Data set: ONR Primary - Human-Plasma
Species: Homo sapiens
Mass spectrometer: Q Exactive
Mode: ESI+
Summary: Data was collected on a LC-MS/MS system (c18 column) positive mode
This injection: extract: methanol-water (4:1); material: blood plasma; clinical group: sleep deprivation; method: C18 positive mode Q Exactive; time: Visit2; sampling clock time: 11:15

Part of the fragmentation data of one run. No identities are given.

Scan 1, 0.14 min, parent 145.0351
84.960 21
97.008 10
102.970 6
121.966 7
122.019 100
145.035 2

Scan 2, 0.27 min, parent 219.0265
62.982 4
80.948 3
82.945 100
86.993 3
90.977 24
98.919 3
98.975 4
116.986 4
159.050 27
162.050 3
177.061 22

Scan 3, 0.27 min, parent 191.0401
62.982 6
80.948 1
132.987 1
134.018 1
173.030 24
174.033 1
174.149 1
191.040 100

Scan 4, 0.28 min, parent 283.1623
74.097 3
140.068 53
166.084 100
167.087 3
283.162 10

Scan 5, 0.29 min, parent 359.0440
62.982 9
132.003 9
134.019 5
138.052 4
146.019 4
160.034 3
175.046 2
178.008 1
189.061 2
199.990 19
204.024 13
226.006 5
243.033 2
255.032 8
257.048 9
269.048 57
270.051 2
271.064 2
283.027 2
287.058 17
301.038 14
313.035 1
315.053 5
359.043 100

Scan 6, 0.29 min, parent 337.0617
61.974 1
62.982 4
72.081 2
80.948 2
132.003 19
134.019 1
138.052 8
146.019 7
160.034 4
164.029 4
174.014 1
175.045 10
178.008 7
182.042 2
189.061 2
203.076 16
204.024 31
217.056 8
221.053 2
221.087 6
233.051 7
235.066 2
247.066 7
261.045 4
265.064 2
279.056 18
293.072 1
337.061 100

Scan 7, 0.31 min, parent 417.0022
62.982 4
80.948 6
132.003 2
180.904 2
191.040 2
199.990 27
255.033 13
269.049 5
323.019 7
337.035 7
359.044 7
381.025 100
382.029 6

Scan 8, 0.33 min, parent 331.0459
56.965 42
72.960 6
125.107 10
128.002 7
130.018 6
142.017 10
144.033 7
156.033 5
160.028 6
164.023 13
172.028 7
181.065 7
182.033 5
183.044 5
199.075 24
200.023 9
201.054 10
213.055 5
217.086 11
225.055 68
231.065 10
243.065 71
251.033 7
261.075 15
269.044 45
287.054 100
305.065 37
331.049 68

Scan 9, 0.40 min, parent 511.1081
56.965 4
99.080 3
111.892 3
199.075 4
225.054 20
243.065 20
261.075 7
269.046 7
287.054 44
294.689 4
305.030 3
305.063 21
331.044 100
395.042 3

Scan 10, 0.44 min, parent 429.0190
56.965 5
70.065 2
195.056 2
199.074 4
225.055 21
243.065 24
261.076 4
269.043 20
287.055 55
288.055 4
305.064 20
331.044 100
332.047 2

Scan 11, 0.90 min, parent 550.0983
146.060 24
188.070 100
205.097 27
503.861 5

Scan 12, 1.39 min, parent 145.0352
84.960 20
97.008 10
102.970 4
118.065 16
122.019 100

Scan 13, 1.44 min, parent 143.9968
84.960 100
97.008 16
102.013 2
102.970 24
120.023 42
120.981 10
122.019 38

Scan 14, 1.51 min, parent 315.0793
216.123 10
238.192 7
306.694 7
315.075 100

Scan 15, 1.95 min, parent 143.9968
78.997 2
84.960 100
97.007 19
102.970 25
120.023 52
120.981 12
122.019 48

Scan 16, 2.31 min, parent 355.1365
54.083 5
60.041 5
105.075 6
136.178 6
147.131 5
190.123 45
289.789 6
298.192 8
355.137 100

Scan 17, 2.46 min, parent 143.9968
56.965 2
78.997 3
84.960 100
88.023 2
97.007 25
102.013 6
102.970 22
120.023 69
120.981 15
121.027 2
122.019 72

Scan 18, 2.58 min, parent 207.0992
84.930 5
84.960 100
102.970 21
143.997 39
149.060 8
207.099 81

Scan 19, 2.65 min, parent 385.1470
220.133 17
385.147 100

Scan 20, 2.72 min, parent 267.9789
117.057 32
118.060 2
143.073 23
145.052 4
187.062 2
197.974 8
225.968 100
267.978 25

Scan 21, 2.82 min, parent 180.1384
56.965 100
72.937 3
78.921 2
97.991 47
113.964 4
116.002 42
116.972 32
123.067 4
131.974 2
134.012 30
139.988 9
148.962 3
152.022 3
156.969 4
165.069 3
166.078 15
180.138 89

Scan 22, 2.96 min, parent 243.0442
56.965 4
91.054 15
176.221 2
179.002 11
197.012 100
198.016 3
215.022 44

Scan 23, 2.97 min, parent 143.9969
56.965 3
60.958 9
78.997 3
79.018 12
84.960 100
88.023 6
97.008 30
102.013 2
102.970 26
120.023 69
120.981 9
121.027 3
121.966 3
122.019 80

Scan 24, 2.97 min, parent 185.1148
73.002 1
84.960 44
102.970 13
120.981 3
134.012 2
143.997 4
162.007 8
175.931 2
185.115 100

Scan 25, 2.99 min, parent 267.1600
75.901 18
197.081 100
246.148 43

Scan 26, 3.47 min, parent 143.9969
56.965 3
60.958 8
78.997 3
79.018 11
84.960 100
88.023 10
97.008 29
102.970 21
104.009 2
120.023 70
120.981 10
121.966 3
122.019 95

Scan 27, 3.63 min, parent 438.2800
63.040 4
81.990 4
87.120 5
167.148 5
274.216 26
375.128 5
375.762 5
438.285 100

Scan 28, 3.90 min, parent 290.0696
56.965 10
85.029 13
86.032 3
201.055 8
241.074 3
249.044 3
252.030 6
267.054 100
268.056 4
285.064 70

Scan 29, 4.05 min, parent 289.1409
55.898 5
60.950 6
90.977 61
220.934 10
242.907 8
289.141 100

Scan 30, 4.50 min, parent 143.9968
56.965 11
60.958 13
62.929 2
70.013 3
79.018 41
84.960 81
88.023 29
97.008 21
102.970 19
120.024 46
120.965 2
120.981 12
121.967 16
122.019 100
134.012 3

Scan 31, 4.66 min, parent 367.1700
59.056 5
61.053 6
138.055 16
178.215 7
367.173 100

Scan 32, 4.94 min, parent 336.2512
105.070 13
209.133 8
304.226 30
336.252 100

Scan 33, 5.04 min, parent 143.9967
56.965 3
60.958 8
62.929 17
70.013 2
79.018 26
84.960 56
88.023 17
97.008 12
98.096 2
102.970 17
103.955 10
120.024 17
120.965 12
120.981 4
121.966 100
122.019 58

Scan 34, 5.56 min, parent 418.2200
119.085 100
120.089 70
121.092 16

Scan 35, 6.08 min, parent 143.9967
56.965 8
60.958 10
61.928 2
62.929 19
70.013 4
79.018 63
84.960 52
88.023 52
97.008 7
102.970 13
103.054 2
103.956 11
119.970 2
120.023 4
120.965 11
120.980 4
121.966 100
122.019 30
134.012 2

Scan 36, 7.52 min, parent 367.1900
116.972 38
116.984 24
131.000 11
143.000 7
145.016 28
152.970 6
157.016 11
158.995 32
167.037 9
170.995 9
171.031 7
173.011 51
174.990 66
177.006 45
181.052 11
185.011 11
187.026 9
189.005 67
191.021 14
199.026 13
203.022 11
285.134 7
302.149 8
303.146 100
304.149 10
320.159 9
321.156 74
339.166 30

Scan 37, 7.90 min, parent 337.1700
131.000 11
140.985 11
143.000 7
150.920 8
167.037 12
170.995 11
171.031 12
174.990 33
183.031 11
185.011 39
186.989 9
189.006 100
199.026 13
203.021 34
219.136 7
225.042 43
239.057 14
274.304 7
333.137 9
337.166 35

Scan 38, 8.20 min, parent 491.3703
53.067 5
77.969 11
95.110 6
96.020 6
211.070 12
295.006 7
491.371 100

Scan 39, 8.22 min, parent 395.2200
116.972 41
116.984 25
131.000 22
143.000 16
145.016 19
157.016 17
158.995 35
167.036 11
170.995 19
173.011 63
174.990 90
177.006 38
181.052 15
185.011 21
187.026 24
189.006 79
191.021 19
195.068 17
199.026 15
203.022 26
209.083 11
213.042 7
217.037 15
313.166 38
330.179 16
331.178 100
349.189 50
367.199 14

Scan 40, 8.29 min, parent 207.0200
115.964 100
116.972 4
124.087 3
133.975 36
148.087 3
156.991 3
165.113 7
165.992 4
184.002 10

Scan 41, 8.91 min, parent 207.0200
83.061 2
102.956 2
113.964 3
115.964 100
116.972 5
124.087 3
133.975 39
148.087 3
156.991 4
165.113 6
165.991 6
166.097 2
184.001 11

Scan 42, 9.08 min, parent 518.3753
54.044 6
57.979 6
67.930 6
162.930 7
249.068 8
264.938 6
305.128 14
335.655 9
345.360 7
361.192 100
417.256 54
473.316 38

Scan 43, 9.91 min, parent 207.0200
115.964 100
116.972 8
133.975 35
156.991 3
165.991 3
184.001 12

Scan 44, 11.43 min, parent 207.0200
115.964 100
133.975 44
156.991 3
165.991 4
184.002 10

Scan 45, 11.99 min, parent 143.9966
56.965 13
60.958 10
61.928 4
62.929 20
70.013 10
79.018 77
84.960 77
88.023 56
97.008 4
97.028 2
98.096 2
102.970 17
103.956 10
116.972 4
118.967 3
119.968 3
120.024 8
120.965 24
120.980 8
121.966 100
122.019 31
